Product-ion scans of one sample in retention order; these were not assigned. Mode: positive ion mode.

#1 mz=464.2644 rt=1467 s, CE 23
Mass  RA
56.9427  999
72.8904  932
76.9154  874
83.9619  831
169.0800  825
355.2855  906

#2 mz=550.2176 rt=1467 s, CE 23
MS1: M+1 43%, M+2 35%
Mass  RA
144.1449  957
370.1671  946
370.2694  960
388.9099  999

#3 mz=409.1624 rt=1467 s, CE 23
Mass  RA
166.8517  209
289.0154  249
318.7941  349
409.1611  999

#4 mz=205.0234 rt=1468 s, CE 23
Mass  RA
64.8997  94
65.0352  91
88.9784  141
110.0576  92
131.9317  89
194.9051  93
202.0656  160
205.0234  999

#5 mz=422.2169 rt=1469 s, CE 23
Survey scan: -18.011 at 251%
Mass  RA
53.3158  970
56.8030  977
66.9319  891
76.8789  876
84.3288  927
104.0215  868
121.4690  999

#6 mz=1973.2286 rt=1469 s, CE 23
Mass  RA
160.8052  695
185.1523  794
550.5168  843
613.3668  705
783.6749  948
1584.0276  999
1644.8296  784

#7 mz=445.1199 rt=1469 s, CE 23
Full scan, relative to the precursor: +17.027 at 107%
Mass  RA
125.1353  551
191.8379  608
219.2150  586
263.9102  607
277.1072  673
296.8460  619
359.0269  999

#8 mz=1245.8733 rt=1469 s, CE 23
Mass  RA
188.8609  763
283.1274  726
308.0710  821
380.8865  706
483.0777  777
633.8365  999
852.1423  793

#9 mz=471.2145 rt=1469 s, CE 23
Mass  RA
61.9470  216
61.9628  203
119.9395  227
195.2253  209
204.2498  226
257.7898  205
471.2143  999

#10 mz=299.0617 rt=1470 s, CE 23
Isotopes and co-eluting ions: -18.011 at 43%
Mass  RA
62.0618  692
92.0092  633
97.0158  698
107.9420  674
147.0196  686
225.1265  999
299.0622  826

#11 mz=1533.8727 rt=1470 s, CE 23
Mass  RA
153.5179  517
170.2419  528
184.1399  559
202.0659  668
202.0888  999
246.9562  574
322.0338  537
423.3359  499
1468.8324  545

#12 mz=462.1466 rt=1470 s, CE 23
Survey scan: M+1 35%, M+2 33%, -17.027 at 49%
Mass  RA
70.0516  964
76.9142  999
119.0665  795
161.8471  794
193.9849  827
196.1702  797
368.7777  829

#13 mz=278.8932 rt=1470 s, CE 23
Mass  RA
69.9993  918
85.1099  999
154.0422  836
155.0758  866
212.1963  916

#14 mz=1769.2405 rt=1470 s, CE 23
Mass  RA
157.7365  872
165.7983  760
168.8628  911
218.1262  840
254.3411  999
581.5283  798
609.5095  763
726.8234  893
886.4094  896
935.3904  873
1344.0892  972
1455.8453  875

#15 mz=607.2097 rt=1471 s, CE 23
Mass  RA
91.9061  932
110.9389  993
316.7549  937
524.1965  999

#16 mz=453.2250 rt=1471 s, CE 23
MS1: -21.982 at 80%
Mass  RA
307.0930  237
311.7061  219
358.0196  239
453.2245  999

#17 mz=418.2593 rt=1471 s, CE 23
Mass  RA
50.1788  948
54.3013  868
58.6352  943
59.7841  954
75.8621  875
77.3219  932
156.5246  958
197.4186  993
315.4676  923
350.8919  999
361.5961  954
388.0287  964

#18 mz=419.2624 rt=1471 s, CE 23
Mass  RA
51.0471  828
67.9582  999
140.0232  878
362.1920  934

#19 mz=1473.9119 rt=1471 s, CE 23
Mass  RA
277.7540  854
402.1906  870
563.2631  853
712.6157  749
1261.2516  794
1315.1371  999
1343.3881  796
1356.9625  831
1420.8994  793

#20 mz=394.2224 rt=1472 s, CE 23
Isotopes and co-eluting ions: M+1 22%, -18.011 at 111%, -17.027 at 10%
Mass  RA
59.0898  999
147.9936  990
257.1613  946
350.7144  981

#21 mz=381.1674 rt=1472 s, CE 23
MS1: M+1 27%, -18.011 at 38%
Mass  RA
87.8639  76
189.1703  71
333.9712  72
381.1677  999

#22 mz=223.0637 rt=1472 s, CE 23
Mass  RA
53.0309  143
156.9323  140
164.2145  151
223.0638  999

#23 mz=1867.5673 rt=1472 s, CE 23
Mass  RA
180.3032  829
222.6436  793
223.7242  928
224.7224  843
287.7804  792
415.5159  906
915.7715  909
1164.9478  859
1305.0929  999

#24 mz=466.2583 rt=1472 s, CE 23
Mass  RA
75.0516  999
97.1162  933
100.9550  863
102.0677  961
118.9124  800

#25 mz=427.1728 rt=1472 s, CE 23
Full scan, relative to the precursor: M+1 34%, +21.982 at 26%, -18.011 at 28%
Mass  RA
58.9026  181
61.9614  237
69.0908  190
111.0438  234
134.9153  205
143.1885  184
169.8737  216
319.2234  182
378.0067  169
427.1733  999

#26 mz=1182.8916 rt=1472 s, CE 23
Mass  RA
163.8370  761
205.2315  939
229.0147  969
309.7003  923
328.0456  999
554.9727  981
611.3584  912
720.1560  923

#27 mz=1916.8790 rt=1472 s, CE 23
Mass  RA
203.7846  838
239.3655  999
265.2125  799
478.3307  883
480.0491  923
553.0676  914
589.0887  827
683.0543  915
1241.8633  973
1249.3071  974
1561.2834  999

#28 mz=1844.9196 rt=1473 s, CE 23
Mass  RA
183.1556  904
196.2692  836
249.1323  964
420.8876  999
453.1506  982

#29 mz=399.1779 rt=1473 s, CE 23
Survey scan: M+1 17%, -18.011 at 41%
Mass  RA
61.1672  25
68.4732  25
88.9778  27
97.3448  24
104.5485  26
195.7407  22
196.5006  23
210.8185  24
399.1776  999

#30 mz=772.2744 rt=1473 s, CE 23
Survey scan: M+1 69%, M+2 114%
Mass  RA
87.0256  762
146.1646  764
239.0945  999
440.7013  774
478.2378  814
642.3420  766

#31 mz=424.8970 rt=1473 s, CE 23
Mass  RA
161.1522  999

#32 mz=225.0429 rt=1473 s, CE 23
Mass  RA
52.9854  465
205.1359  447
225.0421  999

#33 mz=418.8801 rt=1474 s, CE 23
Mass  RA
56.4630  852
71.4911  877
83.2655  999
102.3043  832
112.8081  930
123.1040  850
367.7650  967
388.6255  817
391.7055  922

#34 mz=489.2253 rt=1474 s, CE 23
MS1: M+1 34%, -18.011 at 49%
Mass  RA
122.9195  62
143.8241  61
144.9677  68
202.0657  97
418.4017  60
489.2252  999

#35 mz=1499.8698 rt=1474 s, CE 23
Mass  RA
198.4181  909
714.0865  999
857.7969  820
1003.8244  885

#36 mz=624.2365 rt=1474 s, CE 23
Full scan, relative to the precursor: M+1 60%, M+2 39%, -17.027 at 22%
Mass  RA
70.8845  798
92.8958  955
145.8448  876
244.9325  961
246.0840  997
275.9011  907
300.2858  902
571.5015  999

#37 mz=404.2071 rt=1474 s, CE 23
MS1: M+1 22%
Mass  RA
99.9768  698
107.1477  821
136.0993  999
221.2112  986

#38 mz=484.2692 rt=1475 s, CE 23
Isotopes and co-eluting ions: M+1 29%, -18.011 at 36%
Mass  RA
60.9887  327
129.8710  342
228.1503  360
272.3189  377
316.9079  406
382.2973  328
484.2763  999

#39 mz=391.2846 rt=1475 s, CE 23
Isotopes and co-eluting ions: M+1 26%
Mass  RA
54.9012  792
88.9781  999
112.9106  863
116.1106  908
123.9771  842
130.0901  851
274.2930  980
334.9502  824

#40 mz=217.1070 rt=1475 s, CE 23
Mass  RA
90.1076  217
217.1065  999

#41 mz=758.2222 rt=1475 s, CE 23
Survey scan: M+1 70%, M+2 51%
Mass  RA
167.0557  77
221.0847  108
225.0428  87
239.0952  183
281.0508  271
295.1048  102
299.0618  999
355.0698  360
359.0284  316
415.0367  338
429.0884  545
503.1071  578
572.2852  64
758.2232  103

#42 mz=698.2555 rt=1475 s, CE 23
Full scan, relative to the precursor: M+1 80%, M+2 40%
Mass  RA
104.0713  348
140.0355  405
221.0848  878
238.1151  356
294.0476  413
295.1035  999
316.2783  413
369.1231  489

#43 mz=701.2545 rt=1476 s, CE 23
Mass  RA
80.9479  871
120.1536  839
125.9163  887
235.2048  885
332.3707  968
427.0733  837
488.9995  999
616.8956  959

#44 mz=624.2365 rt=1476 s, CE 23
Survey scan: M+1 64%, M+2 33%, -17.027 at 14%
Mass  RA
79.0323  561
88.0350  530
100.8940  547
120.0128  524
202.0890  999
206.1524  557
269.1709  557
455.9019  580
619.7263  598

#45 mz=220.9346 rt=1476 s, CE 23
Mass  RA
61.9179  188
64.0206  157
90.9766  999
132.0763  142
213.1571  148

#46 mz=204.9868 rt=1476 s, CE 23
Mass  RA
65.9958  105
84.9597  123
88.9781  163
90.0024  101
204.9872  999

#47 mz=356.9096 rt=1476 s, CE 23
Mass  RA
67.9036  804
291.2787  999
342.9218  901

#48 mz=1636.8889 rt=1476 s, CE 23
Mass  RA
155.8909  791
264.6400  753
430.5156  686
435.4770  736
553.4347  819
641.6494  689
815.3545  737
936.7710  751
1595.5013  999

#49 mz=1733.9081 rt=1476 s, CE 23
Mass  RA
255.5599  754
272.9182  838
511.0210  999
666.5305  770
1234.8053  863
1459.9471  818

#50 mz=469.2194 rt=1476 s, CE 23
Mass  RA
109.1359  272
202.0656  585
204.8854  301
254.9046  262
432.1301  320
469.2194  999

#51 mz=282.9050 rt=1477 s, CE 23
Mass  RA
52.0113  834
57.0529  952
89.1197  844
200.8804  955
221.9242  999

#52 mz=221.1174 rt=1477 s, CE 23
Mass  RA
90.9766  285
118.9062  57
202.8658  56
221.1171  999

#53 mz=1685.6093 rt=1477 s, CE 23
Mass  RA
202.0656  999
375.5500  641
395.8488  470
550.6690  553
713.1373  587
735.5134  459
962.1050  614
1233.3008  562
1411.4192  637

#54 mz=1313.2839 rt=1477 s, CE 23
Mass  RA
180.1063  610
202.0889  999
215.1943  743
242.2380  688
278.0040  599
296.3527  612
451.8830  671
797.2050  663
952.1067  668
1175.7633  657

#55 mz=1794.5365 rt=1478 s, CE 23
Mass  RA
169.6247  739
176.5162  673
216.7384  764
459.0559  794
741.6813  981
951.7641  822
1190.0918  999

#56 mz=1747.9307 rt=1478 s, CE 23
Mass  RA
150.6894  702
201.7647  764
204.8369  637
433.0865  999
709.0998  722
1090.6898  800
1168.4907  815

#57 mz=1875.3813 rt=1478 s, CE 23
Mass  RA
160.3174  959
161.3107  934
247.0938  843
328.3324  998
359.1799  932
375.3477  840
457.4072  795
534.6068  797
746.8012  901
895.0019  984
1214.2817  999
1854.0431  842

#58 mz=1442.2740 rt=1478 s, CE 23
Mass  RA
174.8544  799
234.1905  718
246.7751  797
367.3812  804
507.4525  806
543.0348  999
549.7699  867
582.6878  853
590.7030  757
615.2362  919
652.9915  716
772.0551  786
1413.4452  838

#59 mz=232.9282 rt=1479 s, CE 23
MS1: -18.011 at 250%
Mass  RA
68.4216  999
70.8462  776
73.2680  787
77.3737  730
108.6905  930

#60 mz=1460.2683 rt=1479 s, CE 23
Mass  RA
154.1797  999
365.4074  772
499.1863  896
516.4499  733
565.0513  787
576.7851  833

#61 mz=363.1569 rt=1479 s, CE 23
Mass  RA
57.9999  177
89.0927  165
143.9000  172
297.8866  168
363.1561  999

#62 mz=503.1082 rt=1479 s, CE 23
Mass  RA
69.0285  257
76.9883  221
113.1264  233
121.1304  222
161.1908  276
202.0656  463
235.2427  223
281.0506  419
299.0613  894
359.0284  322
415.0370  999

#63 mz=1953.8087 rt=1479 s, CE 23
Mass  RA
163.4462  925
167.3758  810
203.9473  847
225.9886  999
481.4302  867
516.6117  920
600.5333  979
834.8151  934
844.9330  885

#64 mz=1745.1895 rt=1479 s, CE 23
Mass  RA
152.9275  999
170.1821  783
199.8691  854
320.4240  991
445.3802  906
463.4092  836
523.0132  905
909.5591  980
1532.1849  965

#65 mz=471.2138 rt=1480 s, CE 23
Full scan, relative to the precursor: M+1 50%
Mass  RA
50.9552  224
73.0252  261
77.9991  225
364.9898  236
378.8059  240
471.2124  999

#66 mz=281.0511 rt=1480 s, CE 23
Mass  RA
77.0581  429
196.9116  518
202.0655  874
281.0519  999

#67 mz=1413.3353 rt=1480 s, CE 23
Mass  RA
286.1212  973
428.4648  868
764.9573  927
885.9235  881
1025.2784  999

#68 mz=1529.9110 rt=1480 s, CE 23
Mass  RA
166.9614  856
167.6745  999
232.7512  905
335.7638  938
355.9763  992
359.4535  950
485.0799  981
608.3367  806
741.5065  942
1057.1465  958
1141.0934  875

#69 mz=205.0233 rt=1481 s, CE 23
Mass  RA
88.9782  185
143.1207  111
205.0235  999

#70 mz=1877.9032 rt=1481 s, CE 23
Mass  RA
156.8307  669
222.9814  697
351.5274  734
364.1956  751
373.2521  742
373.3986  696
541.8174  999
783.8811  772
1118.7231  766
1391.5187  789
1769.0846  901

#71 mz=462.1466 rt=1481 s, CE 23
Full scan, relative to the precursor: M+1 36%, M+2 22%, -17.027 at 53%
Mass  RA
69.9354  757
174.2068  999
178.9464  780
232.2536  815
267.8002  750
429.9432  851
439.4082  852

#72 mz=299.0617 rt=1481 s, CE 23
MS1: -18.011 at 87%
Mass  RA
74.5715  781
75.1756  635
79.6237  800
82.0124  666
91.2065  673
95.6503  741
97.8092  872
126.3466  740
143.7417  999
152.5566  825
171.7795  865
214.5388  821
214.6884  820
225.1271  861

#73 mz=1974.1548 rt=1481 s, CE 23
Mass  RA
213.5129  909
264.7777  926
306.0442  969
332.4700  957
390.1721  898
461.0138  994
512.9807  833
548.7427  917
1019.9988  918
1603.5726  942
1825.3918  999

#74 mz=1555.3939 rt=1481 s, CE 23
Mass  RA
209.3924  647
216.9218  794
220.7213  680
345.3441  631
670.4223  703
706.2831  665
1322.9196  999

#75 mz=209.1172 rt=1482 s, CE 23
Mass  RA
135.0804  952
209.1172  999

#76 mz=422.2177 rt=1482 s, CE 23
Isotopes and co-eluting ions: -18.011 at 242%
Mass  RA
68.0503  580
159.1521  539
180.1805  524
186.8829  571
202.0656  999
230.0953  503

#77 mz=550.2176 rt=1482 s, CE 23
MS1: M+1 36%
Mass  RA
120.0176  936
159.9174  984
162.1478  877
316.8565  990
317.9663  999

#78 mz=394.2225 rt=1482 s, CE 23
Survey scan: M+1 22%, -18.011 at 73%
Mass  RA
100.9647  851
158.1705  905
165.9165  905
229.9027  999
281.9850  876

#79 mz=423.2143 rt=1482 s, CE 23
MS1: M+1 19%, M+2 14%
Mass  RA
63.0425  63
65.0428  56
86.9785  68
168.9918  66
376.4586  63
423.2145  999

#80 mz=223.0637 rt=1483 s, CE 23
Mass  RA
68.9824  135
133.8609  164
134.9896  129
223.0637  999

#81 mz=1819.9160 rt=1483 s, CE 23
Mass  RA
179.0564  882
250.9801  999
617.7603  917
958.7135  910

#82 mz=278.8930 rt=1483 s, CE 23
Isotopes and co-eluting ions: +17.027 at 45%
Mass  RA
94.9598  436
115.1047  499
116.0859  471
202.0655  999
231.1951  521

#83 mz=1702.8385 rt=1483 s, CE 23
Mass  RA
191.8481  894
360.0410  741
583.1318  769
879.7031  938
938.4478  841
1396.1589  999
1397.7072  823

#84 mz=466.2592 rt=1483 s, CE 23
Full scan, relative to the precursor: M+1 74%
Mass  RA
73.8894  999
88.8987  810
166.0595  916
259.1191  789

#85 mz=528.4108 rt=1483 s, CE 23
Mass  RA
57.0529  838
68.0696  999
90.9555  879
369.0276  930

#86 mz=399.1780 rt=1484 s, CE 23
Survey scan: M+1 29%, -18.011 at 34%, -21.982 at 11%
Mass  RA
82.0315  23
135.1404  26
168.1469  25
202.0657  44
399.1778  999

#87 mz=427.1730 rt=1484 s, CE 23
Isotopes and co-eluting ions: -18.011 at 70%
Mass  RA
112.1328  172
221.0349  150
298.2595  183
370.0223  161
427.1732  999

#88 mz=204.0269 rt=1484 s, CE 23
Mass  RA
78.9089  108
115.1067  114
200.8974  110
204.0269  999

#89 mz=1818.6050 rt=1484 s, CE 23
Mass  RA
202.0888  999
239.3441  508
287.2921  450
417.7755  549
702.7151  466
712.6812  521
728.6908  482
1430.7281  637
1674.2819  656

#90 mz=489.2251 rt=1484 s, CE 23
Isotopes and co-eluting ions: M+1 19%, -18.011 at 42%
Mass  RA
206.8289  67
249.7379  67
297.0524  69
297.0742  60
328.8953  63
334.0543  66
480.3017  65
489.2251  999

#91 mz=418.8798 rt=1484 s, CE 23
Mass  RA
144.9723  851
151.1095  999
174.8740  952
233.2456  947

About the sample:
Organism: Homo sapiens
Acquired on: Thermo Orbitrap Exploris 240
Run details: material: cultured fibroblast cells; treatment: HCMV infection (TB40/E-GFP); time: 48 hours post infection; strain: HFF-hTERT fibroblasts; sample source: Primary human fibroblast cells (HFF)
Project: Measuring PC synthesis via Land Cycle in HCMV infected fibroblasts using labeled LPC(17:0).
